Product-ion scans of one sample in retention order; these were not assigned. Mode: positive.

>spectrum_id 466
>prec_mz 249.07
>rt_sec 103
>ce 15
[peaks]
(54.06, 55)
(74.10, 100)
(115.11, 71)
(121.06, 30)
(139.08, 43)
(161.38, 27)
(169.19, 46)
(176.81, 66)
(235.06, 39)
(241.02, 27)
(243.73, 48)
(246.69, 64)
(249.07, 96)
(249.18, 36)

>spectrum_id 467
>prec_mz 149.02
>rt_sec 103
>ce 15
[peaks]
(77.00, 40)
(127.11, 38)
(133.35, 40)
(134.62, 59)
(149.06, 100)

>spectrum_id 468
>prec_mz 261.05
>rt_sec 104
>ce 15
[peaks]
(55.06, 59)
(104.94, 75)
(104.95, 41)
(122.95, 43)
(128.86, 57)
(149.02, 41)
(165.01, 51)
(170.40, 86)
(182.99, 100)
(198.98, 54)
(223.01, 70)
(245.16, 49)

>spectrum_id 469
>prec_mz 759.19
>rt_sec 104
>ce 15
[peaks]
(147.06, 15)
(207.02, 17)
(221.08, 19)
(281.04, 100)
(282.04, 9)
(282.05, 11)
(283.04, 29)
(326.96, 7)
(327.95, 13)
(341.01, 34)
(342.00, 14)
(343.00, 8)
(355.06, 21)
(415.02, 8)
(416.02, 10)
(429.07, 10)
(505.09, 9)
(759.18, 16)

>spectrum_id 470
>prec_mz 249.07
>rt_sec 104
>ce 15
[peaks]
(151.11, 25)
(152.11, 97)
(176.02, 100)
(192.98, 33)
(199.18, 30)
(207.16, 30)
(231.06, 24)
(233.10, 38)

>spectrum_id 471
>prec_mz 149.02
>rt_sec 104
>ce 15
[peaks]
(77.00, 100)
(111.09, 95)

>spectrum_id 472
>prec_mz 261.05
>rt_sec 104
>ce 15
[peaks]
(78.98, 28)
(79.06, 41)
(135.01, 28)
(161.04, 42)
(164.11, 15)
(175.07, 26)
(183.98, 35)
(195.13, 19)
(200.00, 13)
(202.14, 18)
(221.09, 100)

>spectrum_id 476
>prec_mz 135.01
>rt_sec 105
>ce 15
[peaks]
(54.32, 38)
(58.37, 79)
(61.93, 48)
(62.41, 44)
(64.43, 63)
(67.90, 40)
(87.73, 45)
(91.02, 59)
(91.66, 69)
(92.89, 69)
(110.14, 39)
(115.79, 72)
(115.99, 100)
(121.51, 42)
(121.61, 37)
(122.65, 67)
(126.34, 41)
(132.20, 47)

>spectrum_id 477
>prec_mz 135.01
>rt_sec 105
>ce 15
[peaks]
(52.33, 74)
(53.75, 66)
(62.24, 95)
(68.39, 45)
(72.51, 80)
(78.99, 41)
(93.36, 100)
(96.76, 50)
(127.37, 67)
(130.13, 60)

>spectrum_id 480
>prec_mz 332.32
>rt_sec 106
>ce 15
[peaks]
(88.14, 3)
(91.05, 14)
(138.95, 16)
(148.97, 4)
(156.96, 4)
(162.99, 8)
(164.96, 3)
(189.00, 4)
(190.98, 6)
(194.98, 5)
(200.99, 4)
(201.48, 3)
(219.00, 4)
(239.77, 3)
(240.26, 33)
(241.26, 21)
(261.05, 11)
(332.32, 100)

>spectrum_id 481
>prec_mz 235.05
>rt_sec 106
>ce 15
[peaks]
(64.21, 29)
(78.98, 24)
(104.95, 100)
(111.09, 34)
(124.97, 43)
(130.04, 45)
(134.53, 31)
(138.10, 51)
(138.95, 49)
(139.95, 63)
(149.97, 34)
(156.96, 24)
(160.04, 29)
(162.01, 31)
(166.94, 28)
(174.46, 28)
(193.02, 31)
(235.05, 50)

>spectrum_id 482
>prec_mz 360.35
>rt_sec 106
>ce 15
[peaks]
(91.05, 9)
(135.00, 6)
(163.42, 14)
(181.96, 7)
(186.35, 10)
(193.97, 6)
(194.09, 10)
(234.98, 8)
(268.29, 11)
(268.29, 38)
(269.29, 18)
(270.30, 12)
(276.00, 17)
(279.13, 14)
(287.05, 6)
(300.17, 5)
(328.95, 5)
(360.35, 100)

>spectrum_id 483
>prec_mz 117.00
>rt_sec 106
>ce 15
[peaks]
(59.56, 100)

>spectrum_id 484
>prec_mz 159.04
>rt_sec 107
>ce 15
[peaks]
(67.95, 11)
(85.01, 13)
(86.99, 11)
(89.34, 19)
(103.02, 31)
(105.00, 15)
(117.00, 93)
(118.00, 15)
(144.33, 32)
(159.04, 100)

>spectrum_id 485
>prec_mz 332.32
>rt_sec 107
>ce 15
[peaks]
(81.07, 4)
(91.05, 33)
(113.01, 5)
(122.95, 6)
(138.95, 23)
(139.95, 9)
(146.95, 10)
(156.96, 9)
(194.97, 6)
(201.00, 9)
(202.97, 4)
(219.01, 22)
(240.26, 79)
(241.68, 4)
(261.05, 10)
(268.67, 4)
(329.07, 4)
(332.32, 100)

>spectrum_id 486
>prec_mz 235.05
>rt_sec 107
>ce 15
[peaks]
(105.95, 35)
(120.95, 43)
(128.36, 41)
(138.95, 63)
(139.32, 55)
(156.96, 70)
(156.96, 47)
(176.96, 49)
(194.07, 37)
(194.49, 49)
(235.05, 100)

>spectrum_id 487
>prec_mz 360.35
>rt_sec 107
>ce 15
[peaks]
(91.05, 20)
(107.29, 4)
(111.09, 2)
(114.13, 4)
(146.95, 5)
(146.99, 2)
(163.95, 3)
(190.96, 6)
(192.97, 2)
(234.98, 11)
(245.01, 3)
(263.49, 3)
(268.29, 38)
(268.67, 3)
(269.30, 19)
(336.15, 5)
(360.18, 3)
(360.35, 100)

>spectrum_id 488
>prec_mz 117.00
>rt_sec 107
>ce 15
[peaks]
(113.11, 100)

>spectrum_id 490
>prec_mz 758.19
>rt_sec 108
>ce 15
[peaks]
(147.06, 19)
(149.04, 11)
(189.07, 11)
(207.02, 19)
(221.08, 18)
(281.04, 42)
(281.04, 100)
(282.04, 22)
(282.05, 10)
(283.04, 23)
(283.04, 11)
(341.00, 34)
(342.01, 12)
(355.06, 12)
(415.02, 16)
(429.07, 15)
(503.09, 9)
(758.19, 31)

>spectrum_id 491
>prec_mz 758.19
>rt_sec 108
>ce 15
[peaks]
(147.06, 21)
(207.03, 28)
(221.08, 17)
(266.99, 18)
(281.04, 100)
(282.04, 12)
(290.35, 9)
(326.96, 17)
(328.95, 12)
(341.01, 51)
(342.01, 11)
(343.00, 10)
(355.06, 20)
(415.02, 11)
(429.07, 12)
(503.08, 10)
(505.08, 10)
(758.18, 15)

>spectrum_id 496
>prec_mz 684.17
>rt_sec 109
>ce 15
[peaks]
(64.64, 12)
(207.03, 26)
(221.08, 36)
(266.99, 44)
(281.04, 16)
(282.05, 19)
(324.97, 15)
(341.01, 100)
(342.00, 16)
(342.01, 12)
(343.00, 30)
(355.06, 21)
(388.33, 21)
(400.97, 16)
(429.07, 44)
(430.07, 15)
(431.06, 12)
(463.00, 15)

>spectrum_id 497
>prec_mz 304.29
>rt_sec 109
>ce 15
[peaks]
(61.42, 26)
(66.39, 9)
(86.46, 26)
(91.05, 12)
(138.95, 14)
(178.89, 15)
(184.13, 9)
(189.68, 8)
(192.12, 9)
(197.11, 11)
(212.23, 26)
(222.10, 10)
(226.65, 9)
(283.07, 26)
(289.75, 13)
(296.15, 10)
(296.99, 11)
(304.29, 100)

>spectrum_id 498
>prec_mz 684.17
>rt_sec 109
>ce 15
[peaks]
(73.05, 37)
(147.06, 58)
(207.03, 36)
(208.03, 12)
(221.08, 27)
(266.99, 16)
(266.99, 12)
(281.04, 25)
(341.01, 100)
(342.00, 34)
(343.00, 19)
(355.06, 45)
(356.06, 37)
(357.06, 23)
(400.97, 27)
(429.07, 46)
(430.07, 24)
(684.17, 34)

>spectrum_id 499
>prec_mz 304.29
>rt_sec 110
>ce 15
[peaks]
(51.98, 3)
(60.11, 100)
(60.15, 3)
(91.05, 8)
(91.06, 10)
(111.38, 6)
(161.13, 3)
(164.94, 4)
(183.06, 3)
(212.23, 23)
(257.95, 10)
(258.13, 3)
(304.29, 17)
(304.29, 12)
(304.62, 3)

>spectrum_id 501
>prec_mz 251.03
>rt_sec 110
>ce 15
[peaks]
(52.31, 39)
(73.06, 47)
(73.92, 50)
(87.07, 38)
(105.72, 47)
(114.37, 56)
(119.85, 37)
(133.07, 47)
(140.02, 41)
(147.91, 47)
(151.42, 53)
(159.30, 39)
(159.60, 43)
(171.77, 73)
(172.54, 50)
(173.15, 41)
(182.23, 46)
(182.91, 100)

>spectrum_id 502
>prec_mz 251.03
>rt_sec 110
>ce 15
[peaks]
(52.22, 45)
(76.34, 20)
(80.89, 47)
(114.39, 23)
(138.95, 100)
(150.67, 17)
(157.02, 44)
(157.09, 23)
(158.07, 19)
(161.13, 19)
(161.75, 20)
(166.53, 35)
(185.53, 24)
(204.15, 25)
(223.08, 30)
(225.90, 38)
(239.88, 61)
(245.11, 20)

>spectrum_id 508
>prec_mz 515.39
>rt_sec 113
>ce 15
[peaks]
(50.73, 70)
(57.95, 84)
(59.66, 70)
(103.45, 68)
(134.61, 83)
(149.78, 51)
(150.15, 54)
(275.96, 52)
(310.74, 52)
(331.77, 52)
(365.98, 51)
(377.50, 58)
(388.56, 53)
(412.25, 48)
(458.44, 49)
(501.55, 50)
(512.92, 51)
(515.52, 100)

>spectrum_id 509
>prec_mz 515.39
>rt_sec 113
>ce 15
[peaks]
(165.55, 25)
(192.44, 57)
(218.96, 28)
(227.08, 27)
(233.16, 33)
(266.14, 25)
(267.20, 25)
(314.17, 48)
(327.65, 64)
(422.46, 44)
(423.46, 45)
(433.02, 27)
(454.50, 38)
(472.43, 27)
(487.98, 35)
(489.50, 39)
(515.51, 68)
(515.52, 100)

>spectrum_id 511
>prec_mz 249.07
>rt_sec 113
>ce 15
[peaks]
(51.89, 62)
(54.33, 67)
(69.52, 63)
(71.49, 78)
(73.04, 100)
(75.13, 95)
(81.13, 71)
(94.08, 62)
(102.82, 76)
(114.94, 78)
(122.98, 76)
(170.10, 71)
(171.84, 89)
(191.75, 64)
(206.72, 99)
(209.43, 82)
(213.84, 63)
(234.39, 88)

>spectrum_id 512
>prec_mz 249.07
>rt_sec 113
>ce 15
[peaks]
(66.08, 62)
(79.29, 33)
(85.73, 25)
(103.78, 31)
(117.97, 33)
(122.30, 29)
(138.95, 62)
(142.89, 100)
(153.83, 35)
(158.98, 40)
(191.13, 29)
(192.97, 53)
(207.16, 29)
(220.18, 44)
(223.07, 40)
(233.09, 40)
(244.49, 66)
(249.16, 27)

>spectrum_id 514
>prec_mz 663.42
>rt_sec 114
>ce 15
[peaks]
(161.22, 14)
(189.07, 14)
(190.19, 12)
(195.73, 17)
(224.12, 13)
(254.43, 13)
(327.07, 25)
(383.13, 15)
(439.19, 50)
(440.19, 22)
(495.25, 100)
(496.25, 20)
(527.65, 13)
(551.31, 50)
(552.30, 12)
(607.35, 33)
(607.37, 18)
(663.42, 39)

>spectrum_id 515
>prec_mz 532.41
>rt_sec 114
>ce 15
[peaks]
(55.02, 24)
(73.03, 14)
(87.03, 32)
(89.01, 37)
(115.02, 58)
(143.01, 100)
(147.06, 33)
(281.04, 40)
(281.05, 7)
(324.87, 8)
(326.95, 7)
(329.19, 12)
(329.20, 38)
(341.00, 17)
(346.20, 9)
(438.67, 8)
(515.40, 8)
(516.39, 12)

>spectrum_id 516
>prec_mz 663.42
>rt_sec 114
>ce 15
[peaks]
(251.04, 6)
(327.07, 22)
(327.08, 6)
(338.25, 5)
(383.13, 26)
(439.18, 63)
(440.18, 5)
(440.19, 8)
(495.24, 100)
(496.25, 16)
(551.30, 49)
(552.31, 20)
(575.32, 8)
(589.76, 7)
(607.37, 41)
(608.36, 8)
(636.07, 6)
(663.42, 16)

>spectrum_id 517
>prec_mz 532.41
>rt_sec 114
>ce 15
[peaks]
(55.02, 14)
(73.01, 6)
(87.03, 15)
(89.01, 32)
(105.00, 7)
(115.02, 27)
(143.01, 100)
(161.02, 9)
(221.08, 10)
(281.04, 6)
(281.05, 9)
(286.94, 5)
(329.20, 23)
(330.21, 7)
(341.02, 6)
(375.98, 11)
(503.08, 6)
(515.39, 19)

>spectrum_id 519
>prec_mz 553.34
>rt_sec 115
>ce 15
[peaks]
(58.68, 66)
(88.49, 53)
(94.51, 86)
(94.80, 88)
(95.53, 53)
(215.94, 54)
(216.91, 56)
(255.22, 56)
(310.29, 99)
(320.33, 100)
(331.54, 85)
(337.22, 56)
(356.38, 88)
(379.11, 58)
(405.74, 60)
(450.10, 56)
(460.13, 62)
(505.58, 53)

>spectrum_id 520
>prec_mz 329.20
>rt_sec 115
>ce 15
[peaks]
(64.75, 4)
(91.05, 42)
(91.24, 4)
(105.07, 3)
(120.05, 3)
(131.29, 12)
(173.17, 5)
(174.30, 3)
(204.89, 3)
(213.36, 4)
(237.08, 3)
(240.26, 100)
(240.78, 3)
(241.27, 6)
(241.62, 7)
(268.26, 3)
(283.05, 5)
(321.02, 4)

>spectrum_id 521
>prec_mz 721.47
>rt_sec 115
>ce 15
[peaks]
(185.84, 30)
(247.95, 41)
(315.35, 41)
(325.81, 89)
(378.04, 53)
(404.08, 95)
(406.28, 47)
(429.64, 32)
(462.97, 86)
(468.04, 47)
(500.18, 31)
(552.36, 62)
(591.18, 56)
(617.46, 100)
(690.05, 79)
(693.47, 47)
(721.47, 29)
(721.48, 82)

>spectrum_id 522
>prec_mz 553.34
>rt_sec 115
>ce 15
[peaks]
(124.08, 15)
(207.03, 26)
(224.18, 11)
(233.13, 14)
(278.05, 13)
(287.93, 27)
(295.06, 26)
(314.18, 19)
(328.07, 32)
(372.37, 21)
(377.42, 18)
(418.85, 15)
(420.03, 15)
(426.30, 40)
(440.18, 18)
(440.19, 38)
(516.42, 13)
(553.34, 100)

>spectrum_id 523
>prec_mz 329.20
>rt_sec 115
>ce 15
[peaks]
(57.07, 2)
(76.23, 3)
(91.05, 18)
(126.84, 3)
(179.06, 4)
(191.38, 6)
(240.26, 100)
(241.26, 3)
(241.26, 5)
(241.79, 3)
(281.05, 4)
(295.15, 2)
(316.58, 3)

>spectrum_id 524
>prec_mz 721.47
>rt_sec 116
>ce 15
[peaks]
(123.08, 8)
(182.09, 13)
(182.59, 10)
(439.18, 8)
(495.23, 10)
(495.25, 20)
(496.36, 8)
(539.95, 16)
(551.30, 12)
(565.48, 10)
(606.35, 19)
(663.43, 51)
(664.43, 21)
(678.28, 23)
(704.25, 100)
(721.47, 57)
(721.48, 32)
(721.50, 17)

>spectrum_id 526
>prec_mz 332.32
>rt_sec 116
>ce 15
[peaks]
(58.27, 5)
(86.07, 4)
(91.05, 27)
(122.96, 4)
(138.95, 16)
(140.95, 7)
(156.96, 7)
(159.04, 4)
(162.99, 4)
(164.96, 6)
(192.96, 4)
(201.00, 3)
(219.01, 4)
(240.26, 42)
(241.26, 20)
(261.05, 6)
(302.32, 4)
(332.32, 100)

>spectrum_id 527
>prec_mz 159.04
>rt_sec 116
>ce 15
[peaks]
(60.67, 36)
(62.99, 43)
(80.17, 27)
(83.21, 24)
(95.94, 27)
(99.02, 31)
(101.00, 20)
(101.01, 28)
(103.02, 47)
(103.04, 25)
(104.29, 30)
(116.89, 100)
(117.00, 33)
(117.00, 24)
(129.04, 30)
(132.02, 20)
(159.04, 46)

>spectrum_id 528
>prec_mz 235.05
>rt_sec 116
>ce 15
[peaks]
(108.07, 35)
(109.08, 35)
(113.11, 42)
(123.53, 51)
(130.13, 20)
(138.95, 100)
(139.04, 23)
(139.95, 36)
(144.18, 26)
(153.06, 31)
(156.96, 20)
(180.98, 26)
(191.18, 46)
(206.93, 39)
(217.05, 65)
(235.05, 64)
(235.40, 31)

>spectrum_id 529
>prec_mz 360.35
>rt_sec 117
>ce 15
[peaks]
(77.86, 9)
(86.80, 19)
(91.05, 27)
(91.06, 37)
(130.06, 7)
(138.37, 16)
(163.98, 8)
(164.95, 7)
(182.95, 8)
(183.95, 13)
(247.49, 13)
(268.29, 61)
(279.13, 9)
(282.71, 8)
(314.15, 13)
(360.34, 44)
(360.35, 100)
(360.69, 8)

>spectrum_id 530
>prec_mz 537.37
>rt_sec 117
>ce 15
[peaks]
(131.03, 14)
(147.07, 22)
(246.93, 21)
(250.07, 14)
(266.01, 15)
(266.99, 23)
(281.04, 25)
(282.04, 33)
(288.98, 14)
(326.96, 27)
(327.96, 23)
(328.08, 20)
(328.96, 16)
(384.19, 16)
(416.02, 27)
(501.80, 19)
(505.09, 20)
(537.37, 100)

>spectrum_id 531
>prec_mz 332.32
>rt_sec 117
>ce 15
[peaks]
(91.05, 19)
(122.95, 7)
(138.95, 20)
(146.99, 3)
(159.04, 6)
(162.98, 6)
(164.96, 11)
(177.00, 3)
(190.97, 3)
(201.00, 3)
(219.01, 6)
(219.01, 5)
(240.26, 72)
(241.27, 11)
(246.11, 3)
(261.05, 8)
(263.03, 4)
(332.32, 100)

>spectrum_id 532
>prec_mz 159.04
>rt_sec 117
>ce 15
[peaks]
(57.38, 20)
(87.02, 46)
(89.00, 21)
(97.01, 25)
(97.06, 20)
(101.00, 100)
(102.00, 25)
(105.00, 66)
(117.00, 34)
(126.84, 29)
(129.03, 24)
(132.01, 66)
(141.03, 21)
(148.02, 74)
(159.04, 63)

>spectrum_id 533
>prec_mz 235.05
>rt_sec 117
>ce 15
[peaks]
(64.03, 13)
(70.42, 13)
(90.87, 67)
(122.96, 21)
(131.01, 19)
(138.95, 100)
(138.95, 26)
(139.50, 15)
(146.96, 17)
(152.12, 15)
(162.99, 27)
(190.98, 40)
(202.98, 15)
(219.08, 14)

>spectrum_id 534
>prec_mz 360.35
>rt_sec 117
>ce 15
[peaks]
(91.06, 4)
(93.06, 7)
(130.13, 5)
(143.72, 4)
(163.07, 3)
(164.12, 5)
(174.96, 3)
(190.81, 5)
(201.00, 3)
(202.09, 6)
(251.18, 4)
(268.29, 31)
(269.29, 11)
(291.03, 4)
(305.12, 6)
(321.37, 3)
(360.35, 100)
(360.51, 5)

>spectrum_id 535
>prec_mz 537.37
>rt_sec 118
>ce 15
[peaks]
(147.06, 11)
(222.08, 5)
(223.08, 6)
(265.01, 8)
(267.01, 10)
(281.04, 48)
(281.64, 4)
(282.04, 22)
(283.06, 4)
(283.56, 9)
(316.78, 7)
(326.96, 14)
(345.97, 8)
(410.26, 5)
(464.36, 7)
(483.49, 14)
(497.26, 5)
(537.37, 100)

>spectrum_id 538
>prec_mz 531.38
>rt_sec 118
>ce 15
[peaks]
(55.02, 17)
(87.03, 27)
(89.01, 20)
(115.02, 49)
(143.01, 100)
(157.57, 19)
(161.02, 18)
(183.00, 18)
(191.01, 16)
(202.68, 23)
(226.90, 17)
(271.52, 18)
(283.58, 16)
(295.49, 26)
(435.56, 26)
(437.26, 16)
(447.03, 22)
(515.40, 55)

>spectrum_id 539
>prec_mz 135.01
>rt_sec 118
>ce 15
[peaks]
(50.60, 100)
(78.99, 37)

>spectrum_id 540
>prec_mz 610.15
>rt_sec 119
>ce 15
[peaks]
(147.06, 24)
(148.07, 12)
(207.03, 15)
(221.08, 43)
(248.98, 11)
(266.99, 87)
(267.99, 20)
(281.04, 74)
(325.58, 13)
(346.70, 11)
(355.06, 100)
(356.06, 72)
(357.06, 30)
(373.08, 18)
(400.97, 18)
(401.97, 13)
(403.96, 14)
(610.16, 13)

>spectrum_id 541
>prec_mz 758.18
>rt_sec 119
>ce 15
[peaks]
(147.06, 32)
(207.03, 16)
(221.08, 11)
(221.08, 11)
(266.99, 11)
(281.04, 100)
(282.04, 61)
(283.04, 12)
(324.98, 11)
(326.96, 17)
(341.00, 33)
(342.01, 19)
(355.05, 27)
(357.06, 10)
(415.02, 12)
(429.07, 15)
(503.09, 9)
(758.19, 37)

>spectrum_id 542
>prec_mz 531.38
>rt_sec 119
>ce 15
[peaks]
(55.02, 17)
(87.02, 12)
(87.03, 23)
(89.00, 18)
(91.00, 9)
(115.02, 30)
(116.02, 13)
(134.03, 9)
(143.01, 100)
(150.02, 8)
(240.26, 11)
(329.20, 8)
(340.23, 7)
(416.07, 7)
(435.97, 9)
(481.30, 12)
(515.39, 28)
(517.40, 7)

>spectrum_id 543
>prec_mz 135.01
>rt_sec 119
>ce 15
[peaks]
(121.03, 100)

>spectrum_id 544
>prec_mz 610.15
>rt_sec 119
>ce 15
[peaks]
(112.89, 11)
(147.06, 10)
(221.08, 43)
(222.08, 20)
(239.09, 9)
(266.01, 9)
(266.99, 46)
(267.99, 16)
(281.04, 42)
(282.04, 9)
(284.04, 12)
(355.06, 100)
(356.05, 23)
(356.06, 9)
(400.97, 9)
(402.97, 8)
(562.61, 9)
(597.09, 9)

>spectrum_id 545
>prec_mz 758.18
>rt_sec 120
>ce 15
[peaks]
(73.05, 25)
(147.06, 25)
(207.03, 25)
(221.08, 42)
(281.04, 100)
(282.04, 22)
(283.04, 13)
(326.95, 11)
(341.01, 39)
(343.00, 9)
(355.06, 9)
(356.06, 9)
(356.07, 9)
(415.01, 13)
(415.03, 11)
(429.07, 14)
(503.08, 17)
(758.19, 22)

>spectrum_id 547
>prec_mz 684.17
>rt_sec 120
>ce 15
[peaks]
(73.05, 23)
(95.92, 14)
(147.06, 18)
(207.03, 25)
(221.07, 17)
(221.08, 27)
(266.99, 41)
(281.04, 18)
(341.01, 100)
(342.01, 30)
(355.05, 17)
(355.06, 21)
(355.07, 13)
(356.05, 26)
(422.88, 13)
(429.07, 69)
(430.07, 33)
(684.17, 41)

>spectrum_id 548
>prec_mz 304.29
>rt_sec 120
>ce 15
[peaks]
(64.05, 22)
(91.05, 18)
(96.01, 12)
(104.98, 11)
(107.08, 15)
(136.11, 14)
(138.95, 30)
(159.05, 22)
(169.88, 13)
(178.27, 15)
(212.23, 64)
(213.24, 17)
(228.91, 20)
(232.81, 17)
(287.16, 20)
(287.85, 34)
(304.29, 100)
(304.30, 26)

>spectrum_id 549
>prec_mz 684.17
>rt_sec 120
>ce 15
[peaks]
(147.06, 21)
(149.04, 12)
(207.03, 18)
(208.02, 17)
(221.08, 48)
(222.08, 16)
(266.99, 26)
(267.99, 12)
(281.04, 37)
(282.04, 14)
(341.01, 100)
(342.01, 22)
(355.06, 14)
(400.97, 14)
(429.07, 53)
(430.07, 12)
(431.07, 28)
(684.18, 11)

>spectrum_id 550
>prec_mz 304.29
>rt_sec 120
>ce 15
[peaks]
(79.05, 12)
(91.05, 59)
(103.20, 31)
(123.08, 18)
(138.95, 13)
(159.16, 24)
(164.97, 17)
(197.80, 16)
(198.22, 12)
(212.23, 76)
(213.24, 55)
(248.98, 16)
(270.67, 14)
(298.03, 20)
(304.29, 36)
(304.29, 100)

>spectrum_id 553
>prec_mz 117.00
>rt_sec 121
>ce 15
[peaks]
(53.34, 41)
(57.89, 51)
(60.79, 49)
(64.74, 44)
(65.28, 44)
(71.43, 45)
(72.16, 62)
(80.04, 47)
(81.45, 100)
(90.49, 44)
(90.93, 81)
(92.76, 42)
(100.17, 50)
(100.45, 58)
(102.23, 48)
(102.72, 47)
(104.34, 47)
(111.22, 47)

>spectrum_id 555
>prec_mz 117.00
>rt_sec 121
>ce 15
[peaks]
(63.54, 100)
(71.81, 74)

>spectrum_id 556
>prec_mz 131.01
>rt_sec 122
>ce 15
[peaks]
(106.75, 100)

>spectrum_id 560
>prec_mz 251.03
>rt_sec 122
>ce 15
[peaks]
(50.99, 49)
(64.85, 51)
(75.04, 64)
(75.97, 56)
(83.86, 69)
(84.18, 69)
(102.87, 63)
(108.93, 100)
(115.18, 51)
(116.36, 52)
(119.89, 56)
(143.83, 70)
(147.10, 63)
(156.96, 49)
(188.76, 50)
(227.59, 50)
(228.17, 48)
(238.59, 56)

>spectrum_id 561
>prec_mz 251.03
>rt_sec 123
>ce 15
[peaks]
(74.16, 36)
(140.96, 40)
(150.44, 36)
(150.84, 51)
(156.95, 40)
(156.96, 35)
(164.53, 36)
(173.53, 40)
(181.88, 96)
(200.91, 44)
(202.01, 45)
(207.15, 53)
(208.10, 56)
(215.25, 42)
(219.00, 100)
(221.67, 67)
(223.08, 76)
(240.40, 56)

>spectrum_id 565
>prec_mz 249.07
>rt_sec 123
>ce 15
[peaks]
(53.02, 43)
(69.40, 41)
(89.07, 100)
(113.91, 33)
(119.67, 36)
(126.22, 89)
(129.39, 50)
(134.11, 39)
(153.32, 36)
(158.34, 33)
(186.37, 38)
(192.52, 46)
(204.77, 35)
(207.03, 45)
(207.59, 45)
(209.15, 48)
(217.32, 38)
(245.78, 35)

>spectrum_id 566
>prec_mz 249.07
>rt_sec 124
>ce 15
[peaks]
(80.82, 57)
(93.68, 29)
(105.94, 98)
(113.73, 28)
(122.96, 71)
(126.24, 37)
(127.88, 29)
(143.08, 37)
(143.33, 65)
(147.15, 95)
(148.53, 51)
(166.03, 51)
(175.05, 95)
(176.26, 100)
(191.30, 49)
(227.73, 34)
(235.17, 35)
(236.11, 92)

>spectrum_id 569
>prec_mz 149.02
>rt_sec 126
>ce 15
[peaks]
(53.64, 60)
(55.25, 78)
(60.71, 84)
(62.51, 68)
(66.10, 88)
(73.38, 69)
(73.59, 73)
(81.76, 65)
(84.18, 70)
(94.64, 64)
(101.55, 69)
(101.89, 74)
(105.50, 64)
(107.55, 87)
(113.41, 61)
(124.88, 62)
(125.96, 78)
(149.02, 100)

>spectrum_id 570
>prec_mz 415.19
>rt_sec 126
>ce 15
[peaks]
(54.46, 5)
(116.06, 5)
(119.08, 100)
(120.11, 5)
(136.00, 7)
(169.12, 8)
(211.26, 7)
(231.94, 6)
(262.07, 5)
(298.21, 7)
(317.15, 10)
(341.94, 8)
(347.78, 6)
(356.18, 6)
(368.01, 6)
(387.17, 6)
(394.69, 8)
(408.66, 12)

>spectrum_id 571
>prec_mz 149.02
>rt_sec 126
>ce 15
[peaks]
(95.03, 79)
(99.47, 100)

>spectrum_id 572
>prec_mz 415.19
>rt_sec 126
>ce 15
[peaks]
(85.03, 5)
(91.05, 24)
(110.59, 100)
(119.08, 85)
(120.08, 10)
(120.86, 5)
(129.55, 5)
(130.21, 6)
(140.97, 4)
(200.91, 9)
(227.72, 7)
(242.22, 5)
(246.94, 9)
(366.02, 4)
(373.67, 5)
(384.93, 7)
(385.89, 6)
(400.97, 8)

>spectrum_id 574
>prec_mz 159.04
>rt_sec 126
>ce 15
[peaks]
(53.89, 40)
(57.68, 48)
(64.41, 70)
(70.75, 42)
(78.26, 36)
(83.30, 68)
(108.27, 63)
(111.03, 52)
(113.02, 100)
(113.69, 37)
(117.00, 61)
(126.45, 42)
(129.30, 66)
(130.21, 42)
(141.54, 40)
(142.78, 64)
(149.27, 38)
(149.38, 43)

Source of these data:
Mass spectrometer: Waters SYNAPT G2-S
